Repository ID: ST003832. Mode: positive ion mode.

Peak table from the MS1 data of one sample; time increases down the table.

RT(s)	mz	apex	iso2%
551	479.157	2.7e5	-
551	101.071	2.1e5	-
551	80.049	1.7e5	-
552	85.052	4.3e5	-
552	73.790	2.9e5	-
552	126.022	2.8e5	-
552	75.031	2.3e5	-
552	507.127	1.6e5	-
552	172.074	1.5e5	-
552	163.071	1.5e5	-
552	349.073	1.3e5	-
553	123.055	4.2e5	-
553	73.789	1.3e5	-
553	103.052	1.1e5	-
553	274.274	7.6e4	-
555	332.561	4.6e5	-
555	148.085	4.6e5	-
555	278.086	4.4e5	-
555	130.060	4.0e5	-
555	291.640	2.2e5	-
555	410.073	1.8e5	-
555	131.009	1.8e5	-
556	155.043	4.2e5	-
558	483.109	3.5e5	-
558	848.131	3.2e5	-
558	215.066	1.9e5	-
559	492.114	4.3e5	-
559	157.061	3.8e5	-
559	361.182	2.9e5	-
559	437.091	2.1e5	-
559	164.085	1.9e5	-
559	130.208	1.2e5	-
559	317.078	1.1e5	-
559	73.028	8.4e4	-
561	231.097	2.1e5	-
561	374.040	1.4e5	-
561	243.097	1.2e5	-
561	377.028	1.0e5	-
562	171.040	1.3e5	-
562	393.082	1.3e5	-
562	248.076	1.1e5	-
562	365.105	1.0e5	-
562	98.024	9.4e4	-
564	113.023	2.4e5	-
564	133.068	2.0e5	-
564	101.060	1.9e5	-
564	208.045	1.7e5	-
564	178.123	1.6e5	-
564	351.055	1.5e5	-
564	296.097	1.4e5	-
564	119.090	1.4e5	-
564	370.097	1.4e5	-
564	386.092	1.3e5	-
564	259.092	1.2e5	-
564	342.102	1.2e5	-
564	176.055	1.2e5	-
564	247.092	1.1e5	-
564	391.047	1.1e5	-
564	70.029	1.1e5	-
564	436.022	1.0e5	-
564	313.011	9.0e4	-
564	442.099	8.9e4	-
564	376.067	7.0e4	-
565	420.106	4.7e5	-
565	102.128	3.9e5	-
565	86.060	3.8e5	-
565	87.044	3.6e5	-
565	159.029	3.6e5	-
565	76.039	3.3e5	-
565	240.047	2.1e5	-
565	156.029	1.8e5	-
565	593.042	1.8e5	-
565	173.056	1.7e5	-
565	266.087	1.7e5	-
565	306.081	1.6e5	-
565	209.077	1.6e5	-
565	321.092	1.4e5	-
565	422.108	1.3e5	-
565	111.008	1.3e5	-
565	172.116	1.2e5	-
565	218.995	1.1e5	-
565	352.117	1.1e5	-
565	322.076	1.1e5	-
565	284.294	1.1e5	-
565	746.106	1.1e5	-
565	408.093	1.0e5	-
565	445.075	1.0e5	-
565	285.057	9.9e4	-
565	292.972	9.5e4	-
567	416.068	4.7e5	-
567	284.028	3.2e5	-
567	372.044	2.8e5	-
567	413.037	2.5e5	-
567	218.066	2.3e5	-
567	272.043	2.1e5	-
567	217.082	1.9e5	-
567	395.027	1.9e5	-
567	376.038	1.8e5	-
567	570.075	1.7e5	-
567	276.071	1.7e5	-
567	225.071	1.6e5	-
567	315.011	1.5e5	-
567	554.115	1.5e5	-
567	456.061	1.4e5	-
567	146.045	1.2e5	-
567	185.092	9.5e4	-
567	379.102	9.1e4	-
567	412.053	9.1e4	-
567	100.076	8.7e4	-
567	366.066	8.0e4	-
567	821.065	6.8e4	-
568	380.099	4.4e5	-
568	742.092	4.1e5	-
568	263.087	3.1e5	-
568	461.016	3.1e5	-
568	567.052	3.1e5	-
568	385.054	3.0e5	-
568	375.053	2.5e5	-
568	426.104	2.3e5	-
568	228.090	2.3e5	-
568	398.016	2.0e5	-
568	588.085	1.9e5	-
568	312.092	1.9e5	-
568	559.056	1.8e5	-
568	738.133	1.8e5	-
568	566.061	1.3e5	-
568	181.083	1.1e5	-
568	244.081	1.1e5	-
568	395.093	9.7e4	-
568	439.034	8.9e4	-
568	126.055	5.6e4	-
569	408.106	3.2e5	-
569	339.103	3.2e5	-
569	206.066	2.5e5	-
569	431.059	2.2e5	-
569	294.081	2.0e5	-
569	391.017	1.8e5	-
569	213.048	1.8e5	-
569	230.027	1.6e5	-
569	132.077	1.4e5	-
569	366.083	1.2e5	-
569	368.049	1.2e5	-
569	419.110	1.1e5	-
569	117.066	1.0e5	-
569	115.039	1.0e5	-
569	737.136	9.5e4	-
569	347.058	8.2e4	-
569	417.044	8.1e4	-
569	160.060	8.0e4	-
569	143.045	7.6e4	-
569	266.123	6.6e4	-
571	180.087	4.2e5	-
571	252.071	3.6e5	-
571	368.098	3.4e5	-
571	134.045	2.5e5	-
571	234.077	2.0e5	-
571	396.094	1.6e5	-
571	210.097	1.4e5	-
571	400.080	1.1e5	-
571	213.160	8.9e4	-
572	162.022	3.3e5	-
572	298.096	2.7e5	-
572	144.066	2.5e5	-
572	92.046	2.4e5	-
572	435.093	2.1e5	-
572	245.059	1.8e5	-
572	77.021	1.7e5	-
572	425.044	1.6e5	-
572	198.053	1.6e5	-
572	109.054	1.5e5	-
572	300.090	1.5e5	-
574	668.140	2.0e5	-
574	291.064	1.8e5	-
574	227.102	1.4e5	-
574	267.097	1.4e5	-
574	376.042	1.2e5	-
575	130.010	4.4e5	-
575	507.113	2.8e5	-
575	172.061	2.7e5	-
575	281.061	2.0e5	-
575	148.085	2.0e5	-
575	130.060	1.9e5	-
575	148.047	1.7e5	-
575	86.096	1.6e5	-
575	191.128	1.5e5	-
575	129.066	8.2e4	-
577	149.023	4.3e5	-
577	346.046	4.3e5	-
577	250.092	2.9e5	-
577	615.173	2.9e5	-
577	566.106	2.5e5	-
577	519.178	2.4e5	-
577	338.119	1.9e5	-
577	115.050	1.5e5	-
577	175.071	1.3e5	-
578	245.113	1.6e5	-
578	107.065	1.1e5	-
580	368.090	4.5e5	-
580	184.095	3.3e5	-
580	89.055	2.2e5	-
580	132.121	2.0e5	-
580	71.072	1.9e5	-
580	80.973	1.6e5	-
580	353.095	1.4e5	-
581	114.091	3.8e5	-
581	399.129	3.2e5	-
581	183.809	2.9e5	-
581	114.055	1.1e5	-
583	80.973	2.4e5	-
583	378.123	2.0e5	-
583	166.026	1.8e5	-
583	153.071	1.8e5	-
583	74.096	1.7e5	-
584	85.028	3.1e5	-
584	263.054	3.1e5	-
584	184.338	2.9e5	-
584	71.073	2.6e5	-
584	446.068	2.1e5	-
584	420.318	2.1e5	-
584	75.031	1.8e5	-
584	551.157	1.6e5	-
584	91.783	9.4e4	-
586	353.108	2.7e5	-
586	420.071	2.1e5	-
586	317.082	2.0e5	-
586	136.112	1.2e5	-
587	184.048	4.4e5	-
587	184.055	3.9e5	-
587	195.123	2.2e5	-
587	166.062	1.9e5	-
587	173.201	1.6e5	-
587	148.049	1.6e5	-
590	284.032	1.3e5	-
590	313.143	1.1e5	-
591	184.103	2.1e5	-
591	184.091	1.8e5	-
591	264.054	1.1e5	-
593	345.105	1.0e5	-
594	414.104	2.8e5	-
594	279.159	1.9e5	-
594	433.330	1.4e5	-
594	307.063	1.3e5	-
594	184.103	1.0e5	-
596	116.034	3.5e5	-
596	74.023	1.7e5	-
596	184.036	1.2e5	-
596	157.061	8.8e4	-
596	281.061	8.3e4	-
596	358.121	7.9e4	-
596	190.071	6.8e4	-
596	131.050	5.6e4	-
596	259.113	5.6e4	-
596	230.991	5.5e4	-
597	166.097	1.0e5	-
597	179.048	8.3e4	-
597	140.011	7.8e4	-
597	171.138	7.7e4	-
597	331.076	6.2e4	-
597	149.070	6.0e4	-
597	404.068	5.5e4	-
599	378.068	3.8e5	-
599	234.097	1.2e5	-
599	306.058	9.0e4	-
599	386.054	7.3e4	-
599	228.027	6.8e4	-
599	159.186	5.3e4	-
599	437.092	4.2e4	-
600	226.180	1.3e5	-
600	92.046	1.2e5	-
600	216.985	9.7e4	-
600	364.072	9.4e4	-
600	250.988	8.3e4	-
600	206.066	8.1e4	-
600	519.179	7.9e4	-
600	161.165	6.2e4	-
600	110.071	5.1e4	-
600	80.049	4.3e4	-
602	184.138	4.4e5	-
602	264.047	2.2e5	-
602	280.102	1.3e5	-
602	400.050	8.9e4	-
602	216.063	7.3e4	-
602	132.102	6.8e4	-
602	189.051	6.6e4	-
602	178.159	5.8e4	-
602	320.073	5.4e4	-
602	87.055	4.5e4	-
602	150.078	4.3e4	-
603	195.003	2.2e5	-
603	130.046	1.6e5	-
603	356.086	7.6e4	-
603	346.046	7.4e4	-
603	328.125	6.5e4	-
603	398.081	6.4e4	-
603	128.071	5.6e4	-
603	237.169	5.4e4	-
603	248.170	5.4e4	-
603	155.107	5.2e4	-
605	102.128	3.6e5	-
605	189.196	3.2e5	-
605	452.012	1.3e5	-
605	350.088	1.1e5	-
605	613.096	9.0e4	-
605	181.083	8.9e4	-
605	298.039	8.7e4	-
605	184.340	7.3e4	-
605	310.112	5.9e4	-
605	237.196	5.6e4	-
605	250.999	5.6e4	-
605	151.097	5.5e4	-
605	264.107	5.5e4	-
605	72.044	5.0e4	-
605	394.078	4.9e4	-
605	361.085	4.9e4	-
605	395.095	4.8e4	-
605	82.014	4.3e4	-
605	452.321	4.3e4	-
605	126.066	3.5e4	-
605	231.124	3.4e4	-
606	120.066	4.2e5	-
606	184.009	2.6e5	-
606	263.049	2.2e5	-
606	611.102	1.6e5	-
606	271.103	1.2e5	-
606	339.103	1.0e5	-
606	633.084	8.0e4	-
606	205.191	7.1e4	-
606	233.076	6.4e4	-
606	413.108	5.7e4	-
606	489.114	5.6e4	-
606	148.014	5.5e4	-
606	188.053	5.3e4	-
606	112.087	5.2e4	-
606	290.123	5.0e4	-
606	491.032	4.9e4	-
606	279.093	4.3e4	-
606	377.158	3.8e4	-
606	145.986	3.6e4	-
608	301.052	1.4e5	-
608	261.060	7.1e4	-
608	167.068	6.5e4	-
608	148.109	6.3e4	-
608	306.082	5.4e4	-
608	309.227	5.4e4	-
608	274.107	5.1e4	-
608	179.064	4.2e4	-
608	400.243	4.1e4	-
609	450.018	2.5e5	-
609	165.114	1.3e5	-
609	166.014	5.7e4	-
609	207.124	5.0e4	-
609	170.117	4.7e4	-
609	147.092	4.0e4	-
609	167.078	3.6e4	-
611	247.092	2.1e5	-
611	294.081	4.1e4	-
611	176.092	3.5e4	-
612	912.162	5.1e4	-
612	316.055	4.9e4	-
614	755.139	6.7e4	-
614	383.217	4.2e4	-
614	815.129	4.0e4	-
614	178.035	3.7e4	-
614	125.076	3.6e4	-
614	325.043	3.5e4	-
615	114.091	3.4e5	-
615	405.009	1.3e5	-
615	74.060	9.2e4	-
615	150.128	8.2e4	-
615	792.151	8.1e4	-
615	756.138	7.8e4	-
615	616.150	6.3e4	-
615	279.070	6.1e4	-
615	791.153	5.0e4	-
615	460.110	4.8e4	-
615	326.053	4.4e4	-
615	814.132	4.3e4	-
615	324.059	4.1e4	-
615	813.134	3.9e4	-
617	138.055	3.8e5	-
617	630.070	2.9e5	-
617	139.052	2.2e5	-
617	322.017	1.2e5	-
617	406.005	1.0e5	-
617	168.066	7.7e4	-
617	231.061	5.8e4	-
617	259.092	4.6e4	-
618	631.067	3.5e5	13
618	626.111	2.4e5	-
618	338.119	2.3e5	-
618	422.035	1.3e5	-
618	260.053	1.0e5	-
618	287.087	9.1e4	-
618	615.153	5.5e4	-
618	325.055	5.2e4	-
618	342.024	4.8e4	-
618	647.042	4.3e4	-
618	156.991	4.3e4	-
620	125.000	2.9e5	-
620	187.073	2.3e5	-
